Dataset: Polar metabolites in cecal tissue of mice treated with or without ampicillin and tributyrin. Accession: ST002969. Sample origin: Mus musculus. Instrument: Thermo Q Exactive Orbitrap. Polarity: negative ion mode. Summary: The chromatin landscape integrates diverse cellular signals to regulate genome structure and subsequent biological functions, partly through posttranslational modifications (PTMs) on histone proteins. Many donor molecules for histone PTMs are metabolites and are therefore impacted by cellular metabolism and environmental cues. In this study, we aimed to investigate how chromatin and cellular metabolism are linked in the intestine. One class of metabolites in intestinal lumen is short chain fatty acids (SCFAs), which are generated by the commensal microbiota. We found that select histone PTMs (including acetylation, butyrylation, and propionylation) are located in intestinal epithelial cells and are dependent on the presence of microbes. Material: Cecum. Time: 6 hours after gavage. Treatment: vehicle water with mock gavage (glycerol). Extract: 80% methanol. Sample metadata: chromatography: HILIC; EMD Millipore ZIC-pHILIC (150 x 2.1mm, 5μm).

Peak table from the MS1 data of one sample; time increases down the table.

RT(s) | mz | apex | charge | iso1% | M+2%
120 | 80.965 | 3.2e4 | - | - | -
121 | 713.268 | 1.8e5 | - | - | -
121 | 687.380 | 4.3e4 | - | - | -
121 | 481.426 | 3.4e4 | - | - | -
122 | 250.145 | 2.3e5 | - | - | -
122 | 315.137 | 1.4e5 | - | - | -
122 | 332.174 | 1.3e5 | - | - | -
123 | 679.408 | 2.1e5 | - | - | -
123 | 731.460 | 1.9e5 | - | - | -
123 | 439.125 | 1.8e5 | 1 | 25 | -
123 | 847.444 | 1.1e5 | - | - | -
123 | 573.453 | 3.7e4 | - | - | -
124 | 337.205 | 3.0e5 | - | - | -
124 | 307.195 | 2.6e5 | - | - | -
124 | 91.022 | 1.8e5 | - | - | -
124 | 367.231 | 1.3e5 | - | - | -
124 | 237.117 | 1.0e5 | - | - | -
124 | 111.009 | 7.1e4 | - | - | -
124 | 529.463 | 2.7e5 | 1 | 42 | -
124 | 661.506 | 2.6e5 | 1 | 54 | -
124 | 469.284 | 2.5e5 | - | - | -
124 | 727.444 | 2.1e5 | 1 | 44 | -
124 | 447.064 | 2.1e5 | 1 | 40 | -
124 | 651.340 | 2.0e5 | - | - | -
124 | 595.314 | 1.8e5 | - | - | -
124 | 482.303 | 1.7e5 | - | - | -
124 | 639.521 | 1.6e5 | - | - | -
124 | 585.330 | 1.5e5 | - | - | -
124 | 695.511 | 1.4e5 | - | - | -
124 | 513.310 | 1.3e5 | - | - | -
124 | 679.371 | 1.2e5 | - | - | -
124 | 635.291 | 1.0e5 | - | - | -
124 | 473.400 | 1.0e5 | - | - | -
124 | 505.334 | 9.8e4 | - | - | -
124 | 575.468 | 6.3e4 | - | - | -
124 | 571.351 | 6.1e4 | - | - | -
126 | 323.190 | 2.5e5 | - | - | -
126 | 79.956 | 2.4e5 | - | - | -
126 | 397.226 | 1.8e5 | - | - | -
126 | 363.221 | 1.5e5 | - | - | -
126 | 349.205 | 1.2e5 | - | - | -
126 | 485.280 | 2.7e5 | - | - | -
126 | 459.327 | 2.6e5 | - | - | -
126 | 689.537 | 2.5e5 | 1 | 51 | -
126 | 665.536 | 2.5e5 | - | - | -
126 | 671.418 | 2.3e5 | - | - | -
126 | 581.369 | 1.7e5 | - | - | -
126 | 529.305 | 1.6e5 | - | - | -
126 | 669.476 | 1.6e5 | - | - | -
126 | 668.395 | 1.4e5 | - | - | -
126 | 536.505 | 1.4e5 | - | - | -
126 | 549.253 | 1.4e5 | - | - | -
126 | 535.364 | 1.4e5 | - | - | -
126 | 649.505 | 1.2e5 | - | - | -
126 | 805.406 | 1.2e5 | - | - | -
126 | 635.489 | 1.2e5 | - | - | -
126 | 693.497 | 1.1e5 | - | - | -
126 | 573.332 | 1.1e5 | - | - | -
126 | 582.510 | 9.1e4 | - | - | -
127 | 242.176 | 2.8e5 | - | - | -
127 | 321.211 | 2.8e5 | - | - | -
127 | 418.317 | 2.4e5 | - | - | -
127 | 362.237 | 2.4e5 | - | - | -
127 | 401.291 | 2.2e5 | - | - | -
127 | 197.027 | 2.0e5 | - | - | -
127 | 313.079 | 1.9e5 | - | - | -
127 | 390.268 | 1.6e5 | - | - | -
127 | 395.246 | 7.8e4 | - | - | -
128 | 521.294 | 3.0e5 | - | - | -
128 | 462.327 | 2.2e5 | - | - | -
128 | 683.494 | 2.1e5 | - | - | -
128 | 527.395 | 2.0e5 | - | - | -
128 | 549.289 | 1.9e5 | - | - | -
128 | 729.504 | 1.8e5 | - | - | -
128 | 439.379 | 1.5e5 | - | - | -
128 | 505.317 | 1.5e5 | - | - | -
128 | 453.395 | 1.5e5 | - | - | -
128 | 609.400 | 1.4e5 | - | - | -
128 | 679.516 | 1.4e5 | - | - | -
128 | 483.315 | 1.3e5 | - | - | -
128 | 682.411 | 1.2e5 | - | - | -
128 | 451.452 | 1.1e5 | - | - | -
128 | 537.490 | 1.1e5 | - | - | -
129 | 307.264 | 2.6e5 | - | - | -
129 | 339.327 | 2.2e5 | - | - | -
129 | 341.179 | 2.0e5 | - | - | -
129 | 297.280 | 1.8e5 | - | - | -
129 | 399.275 | 1.8e5 | - | - | -
129 | 187.098 | 1.7e5 | - | - | -
129 | 485.349 | 2.9e5 | - | - | -
129 | 534.284 | 2.8e5 | - | - | -
129 | 443.302 | 2.7e5 | - | - | -
129 | 627.556 | 2.6e5 | - | - | -
129 | 655.552 | 2.5e5 | - | - | -
129 | 520.341 | 2.4e5 | - | - | -
129 | 653.511 | 2.4e5 | - | - | -
129 | 477.286 | 2.3e5 | - | - | -
129 | 446.331 | 2.0e5 | - | - | -
129 | 633.510 | 1.9e5 | - | - | -
129 | 759.518 | 1.8e5 | - | - | -
129 | 703.493 | 1.5e5 | - | - | -
129 | 470.287 | 9.9e4 | - | - | -
129 | 507.315 | 9.3e4 | - | - | -
131 | 157.123 | 2.5e5 | - | - | -
131 | 240.059 | 2.5e5 | - | - | -
131 | 327.164 | 2.3e5 | - | - | -
131 | 350.307 | 2.3e5 | - | - | -
131 | 327.254 | 2.1e5 | - | - | -
131 | 437.268 | 1.8e5 | - | - | -
131 | 297.047 | 1.8e5 | - | - | -
131 | 117.929 | 1.8e5 | - | - | -
131 | 67.176 | 1.7e5 | - | - | -
131 | 332.239 | 1.6e5 | - | - | -
131 | 59.985 | 1.5e5 | - | - | -
131 | 124.007 | 1.4e5 | - | - | -
131 | 71.014 | 1.4e5 | - | - | -
131 | 389.255 | 1.1e5 | - | - | -
131 | 385.179 | 9.0e4 | - | - | -
131 | 477.263 | 2.3e5 | - | - | -
131 | 557.458 | 1.8e5 | - | - | -
131 | 678.484 | 1.6e5 | - | - | -
131 | 475.343 | 1.6e5 | - | - | -
131 | 565.284 | 1.4e5 | - | - | -
131 | 463.379 | 1.3e5 | - | - | -
131 | 461.364 | 1.3e5 | - | - | -
133 | 267.106 | 2.9e5 | - | - | -
133 | 85.030 | 2.7e5 | - | - | -
133 | 371.280 | 2.6e5 | - | - | -
133 | 373.296 | 2.5e5 | - | - | -
133 | 313.238 | 2.0e5 | - | - | -
133 | 241.057 | 2.0e5 | - | - | -
133 | 267.233 | 1.9e5 | - | - | -
133 | 355.322 | 1.8e5 | - | - | -
133 | 393.241 | 1.6e5 | - | - | -
133 | 121.030 | 1.5e5 | - | - | -
133 | 337.330 | 1.5e5 | - | - | -
133 | 410.222 | 1.4e5 | - | - | -
133 | 343.228 | 1.4e5 | - | - | -
133 | 233.155 | 1.4e5 | - | - | -
133 | 224.028 | 1.3e5 | - | - | -
133 | 718.531 | 2.8e5 | - | - | -
133 | 551.305 | 2.6e5 | - | - | -
133 | 477.359 | 1.7e5 | - | - | -
134 | 398.328 | 2.3e5 | - | - | -
134 | 239.129 | 2.0e5 | - | - | -
134 | 91.040 | 1.6e5 | - | - | -
134 | 263.075 | 1.5e5 | - | - | -
134 | 382.332 | 1.5e5 | - | - | -
134 | 309.207 | 1.0e5 | - | - | -
134 | 205.160 | 1.0e5 | - | - | -
134 | 235.137 | 9.4e4 | - | - | -
134 | 299.223 | 8.8e4 | - | - | -
134 | 114.936 | 6.5e4 | - | - | -
135 | 692.466 | 2.7e5 | - | - | -
135 | 730.539 | 2.5e5 | - | - | -
135 | 449.327 | 2.2e5 | - | - | -
135 | 504.274 | 1.9e5 | - | - | -
135 | 539.505 | 1.7e5 | - | - | -
135 | 475.197 | 1.6e5 | - | - | -
135 | 754.538 | 1.3e5 | - | - | -
135 | 629.536 | 1.2e5 | - | - | -
136 | 319.228 | 2.2e5 | - | - | -
136 | 431.184 | 1.5e5 | - | - | -
136 | 494.288 | 2.1e5 | - | - | -
136 | 786.566 | 1.9e5 | - | - | -
136 | 507.293 | 1.9e5 | - | - | -
136 | 684.498 | 1.7e5 | - | - | -
136 | 670.482 | 1.5e5 | - | - | -
136 | 479.374 | 1.1e5 | - | - | -
138 | 91.030 | 2.5e5 | - | - | -
138 | 225.186 | 1.2e5 | - | - | -
138 | 123.902 | 8.4e4 | - | - | -
138 | 74.025 | 7.9e4 | - | - | -
138 | 225.025 | 7.4e4 | - | - | -
138 | 431.264 | 7.1e4 | - | - | -
138 | 377.070 | 5.8e4 | - | - | -
138 | 758.569 | 2.3e5 | - | - | -
138 | 475.325 | 2.3e5 | - | - | -
138 | 814.597 | 2.3e5 | - | - | -
138 | 782.533 | 1.5e5 | - | - | -
138 | 816.613 | 1.5e5 | - | - | -
140 | 72.993 | 1.3e5 | - | - | -
140 | 149.994 | 9.6e4 | - | - | -
140 | 299.201 | 7.5e4 | - | - | -
140 | 221.155 | 6.7e4 | - | - | -
140 | 135.068 | 6.4e4 | - | - | -
140 | 233.432 | 5.6e4 | - | - | -
140 | 267.197 | 4.6e4 | - | - | -
140 | 197.118 | 3.9e4 | - | - | -
140 | 511.304 | 2.3e5 | - | - | -
140 | 787.570 | 1.5e5 | - | - | -
140 | 557.288 | 1.1e5 | - | - | -
141 | 300.263 | 1.6e5 | - | - | -
141 | 61.008 | 1.2e5 | - | - | -
141 | 274.112 | 1.1e5 | - | - | -
141 | 213.186 | 1.1e5 | - | - | -
141 | 241.039 | 1.0e5 | - | - | -
141 | 114.936 | 8.3e4 | - | - | -
141 | 277.181 | 6.5e4 | - | - | -
141 | 122.000 | 4.9e4 | - | - | -
141 | 116.035 | 4.1e4 | - | - | -
141 | 220.084 | 4.1e4 | - | - | -
141 | 184.063 | 3.9e4 | - | - | -
142 | 507.273 | 2.6e5 | - | - | -
142 | 531.273 | 2.5e5 | 1 | 34 | -
142 | 858.620 | 1.5e5 | - | - | -
142 | 817.543 | 1.5e5 | - | - | -
142 | 567.300 | 8.9e4 | - | - | -
142 | 782.569 | 6.1e4 | - | - | -
142 | 439.322 | 6.1e4 | - | - | -
142 | 474.286 | 4.2e4 | - | - | -
143 | 226.181 | 1.8e5 | - | - | -
143 | 69.009 | 1.5e5 | - | - | -
143 | 257.176 | 1.4e5 | - | - | -
143 | 108.020 | 1.3e5 | - | - | -
143 | 59.985 | 1.3e5 | - | - | -
143 | 94.005 | 1.1e5 | - | - | -
143 | 211.046 | 1.1e5 | - | - | -
143 | 99.045 | 9.1e4 | - | - | -
143 | 241.181 | 9.1e4 | - | - | -
143 | 179.071 | 8.1e4 | - | - | -
143 | 168.067 | 8.1e4 | - | - | -
143 | 268.931 | 7.9e4 | - | - | -
143 | 164.047 | 6.1e4 | - | - | -
143 | 134.895 | 5.8e4 | - | - | -
143 | 191.057 | 5.6e4 | - | - | -
143 | 150.031 | 5.3e4 | - | - | -
143 | 146.036 | 5.3e4 | - | - | -
143 | 123.020 | 5.0e4 | - | - | -
143 | 117.021 | 4.7e4 | - | - | -
143 | 239.165 | 4.0e4 | - | - | -
143 | 115.015 | 3.9e4 | - | - | -
143 | 84.021 | 3.8e4 | - | - | -
143 | 183.068 | 3.8e4 | - | - | -
143 | 283.191 | 3.6e4 | - | - | -
143 | 166.062 | 3.5e4 | - | - | -
143 | 97.066 | 3.5e4 | - | - | -
143 | 109.004 | 3.4e4 | - | - | -
143 | 200.094 | 3.4e4 | - | - | -
143 | 124.040 | 3.1e4 | - | - | -
143 | 455.353 | 3.0e5 | - | - | -
143 | 699.493 | 2.3e5 | - | - | -
143 | 848.542 | 1.8e5 | - | - | -
143 | 529.447 | 1.1e5 | - | - | -
143 | 841.542 | 1.1e5 | - | - | -
143 | 619.421 | 5.7e4 | - | - | -
145 | 197.155 | 4.4e4 | - | - | -
145 | 61.024 | 2.7e4 | - | - | -
145 | 697.480 | 2.4e5 | - | - | -
145 | 818.589 | 2.3e5 | - | - | -
145 | 874.554 | 1.4e5 | - | - | -
145 | 621.438 | 1.4e5 | - | - | -
145 | 784.586 | 7.9e4 | - | - | -
145 | 841.578 | 7.8e4 | - | - | -
145 | 645.450 | 7.8e4 | - | - | -
145 | 669.453 | 6.1e4 | - | - | -
145 | 844.607 | 5.8e4 | - | - | -
145 | 592.364 | 5.5e4 | - | - | -
147 | 73.013 | 2.4e5 | - | - | -
147 | 249.059 | 6.1e4 | - | - | -
147 | 113.061 | 5.3e4 | - | - | -
147 | 272.187 | 4.8e4 | - | - | -
147 | 195.139 | 4.6e4 | - | - | -
147 | 144.992 | 2.8e4 | - | - | -
147 | 553.284 | 1.6e5 | - | - | -
147 | 455.174 | 1.1e5 | - | - | -
147 | 869.517 | 1.0e5 | 1 | 37 | -
147 | 593.874 | 7.1e4 | - | - | -
147 | 607.422 | 4.7e4 | - | - | -
147 | 441.337 | 3.6e4 | - | - | -
147 | 447.260 | 3.0e4 | - | - | -
148 | 297.113 | 2.1e5 | 1 | 21 | -
148 | 60.977 | 1.2e5 | - | - | -
148 | 273.134 | 1.0e5 | - | - | -
148 | 249.150 | 9.7e4 | - | - | -
148 | 244.137 | 7.6e4 | - | - | -
148 | 279.196 | 7.2e4 | - | - | -
148 | 215.165 | 5.7e4 | - | - | -
148 | 248.145 | 4.8e4 | - | - | -
148 | 227.165 | 3.8e4 | - | - | -
148 | 166.051 | 2.9e4 | - | - | -
148 | 117.056 | 2.9e4 | - | - | -
149 | 873.547 | 1.8e5 | - | - | -
149 | 866.589 | 5.3e4 | - | - | -
149 | 464.320 | 4.3e4 | - | - | -
149 | 447.348 | 3.0e4 | - | - | -
150 | 313.181 | 2.4e5 | 1 | 18 | -
150 | 256.101 | 1.5e5 | - | - | -
150 | 273.182 | 7.4e4 | - | - | -
150 | 207.070 | 5.2e4 | - | - | -
150 | 148.953 | 4.3e4 | - | - | -
150 | 177.056 | 3.0e4 | - | - | -
150 | 229.144 | 2.9e4 | - | - | -
150 | 141.019 | 2.9e4 | - | - | -
151 | 847.534 | 2.8e5 | - | - | -
151 | 849.548 | 2.1e5 | - | - | -
151 | 457.333 | 1.6e5 | 1 | 35 | -
151 | 845.517 | 6.2e4 | - | - | -
151 | 478.299 | 5.4e4 | - | - | -
151 | 627.410 | 4.3e4 | - | - | -
151 | 613.396 | 2.7e4 | - | - | -
152 | 147.068 | 2.8e5 | - | - | -
152 | 171.068 | 2.6e5 | - | - | -
152 | 123.056 | 2.6e5 | - | - | -
152 | 134.036 | 2.5e5 | - | - | -
152 | 150.067 | 2.5e5 | - | - | -
152 | 124.052 | 2.4e5 | - | - | -
152 | 136.052 | 2.4e5 | - | - | -
152 | 96.057 | 2.4e5 | - | - | -
152 | 186.078 | 2.2e5 | - | - | -
152 | 148.052 | 2.1e5 | - | - | -
152 | 107.025 | 2.0e5 | - | - | -
152 | 105.046 | 2.0e5 | - | - | -
152 | 122.036 | 1.9e5 | - | - | -
152 | 163.063 | 1.9e5 | - | - | -
152 | 108.057 | 1.7e5 | - | - | -
152 | 134.072 | 1.6e5 | - | - | -
152 | 81.046 | 1.5e5 | - | - | -
152 | 90.010 | 1.3e5 | - | - | -
152 | 144.057 | 1.3e5 | - | - | -
152 | 146.072 | 1.2e5 | - | - | -
152 | 107.038 | 1.2e5 | - | - | -
152 | 104.026 | 1.1e5 | - | - | -
152 | 213.150 | 1.1e5 | - | - | -
152 | 162.067 | 1.1e5 | - | - | -
152 | 198.078 | 1.1e5 | - | - | -
152 | 177.078 | 1.0e5 | - | - | -
152 | 149.047 | 9.8e4 | - | - | -
152 | 94.041 | 9.5e4 | - | - | -
152 | 213.089 | 9.5e4 | - | - | -
152 | 121.041 | 9.3e4 | - | - | -
152 | 135.068 | 9.3e4 | - | - | -
152 | 161.083 | 8.9e4 | - | - | -
152 | 189.078 | 7.9e4 | - | - | -
152 | 162.079 | 7.7e4 | - | - | -
152 | 190.073 | 7.5e4 | - | - | -
152 | 188.094 | 6.0e4 | - | - | -
152 | 158.047 | 5.9e4 | - | - | -
152 | 260.096 | 5.6e4 | - | - | -
152 | 67.030 | 5.5e4 | - | - | -
152 | 133.041 | 5.2e4 | - | - | -
152 | 212.094 | 5.1e4 | - | - | -
152 | 160.052 | 5.1e4 | - | - | -
152 | 119.036 | 4.7e4 | - | - | -
152 | 140.047 | 4.5e4 | - | - | -
152 | 214.073 | 4.1e4 | - | - | -
152 | 79.030 | 3.8e4 | - | - | -
152 | 203.129 | 3.8e4 | - | - | -
152 | 93.046 | 3.3e4 | - | - | -
152 | 205.073 | 3.2e4 | - | - | -
152 | 129.019 | 2.9e4 | - | - | -
152 | 257.212 | 2.8e4 | - | - | -
152 | 806.501 | 2.1e5 | - | - | -
152 | 451.285 | 1.6e5 | - | - | -
152 | 501.305 | 1.5e5 | 1 | 24 | -
152 | 842.592 | 1.3e5 | 1 | 56 | -
152 | 821.520 | 1.3e5 | - | - | -
152 | 732.564 | 9.7e4 | - | - | -
152 | 694.430 | 5.2e4 | - | - | -
152 | 538.320 | 4.2e4 | - | - | -
152 | 447.275 | 3.2e4 | - | - | -
154 | 138.067 | 1.7e5 | - | - | -
154 | 59.014 | 1.6e5 | - | - | -
154 | 227.177 | 9.3e4 | - | - | -
154 | 236.078 | 8.9e4 | - | - | -
154 | 169.123 | 8.3e4 | - | - | -
154 | 98.036 | 7.8e4 | - | - | -
154 | 84.029 | 7.1e4 | - | - | -
154 | 375.250 | 6.8e4 | - | - | -
154 | 188.111 | 5.1e4 | - | - | -
154 | 101.036 | 4.5e4 | - | - | -
154 | 139.051 | 3.6e4 | - | - | -
154 | 267.160 | 3.6e4 | - | - | -
154 | 80.025 | 3.5e4 | - | - | -
154 | 165.056 | 3.3e4 | - | - | -
154 | 117.929 | 3.0e4 | - | - | -
154 | 85.004 | 2.9e4 | - | - | -
154 | 132.020 | 2.9e4 | - | - | -
154 | 319.191 | 2.9e4 | - | - | -
154 | 115.015 | 2.7e4 | - | - | -
154 | 784.514 | 2.8e5 | 1 | 49 | -
154 | 783.503 | 6.9e4 | - | - | -
154 | 452.278 | 5.8e4 | - | - | -
154 | 819.502 | 5.5e4 | - | - | -
154 | 714.544 | 5.2e4 | - | - | -
154 | 607.362 | 3.9e4 | - | - | -
154 | 540.336 | 3.0e4 | - | - | -
156 | 173.118 | 2.4e5 | - | - | -
156 | 73.013 | 2.0e5 | - | - | -
156 | 315.254 | 1.4e5 | - | - | -
156 | 249.032 | 1.1e5 | - | - | -
156 | 387.025 | 9.2e4 | - | - | -
156 | 215.129 | 5.7e4 | - | - | -
156 | 209.155 | 5.3e4 | - | - | -
156 | 213.015 | 4.1e4 | - | - | -
156 | 183.005 | 3.2e4 | - | - | -
156 | 403.020 | 3.0e4 | - | - | -
156 | 855.659 | 2.2e5 | - | - | -
156 | 758.499 | 1.9e5 | 1 | 34 | -
156 | 467.280 | 1.2e5 | 1 | 28 | -
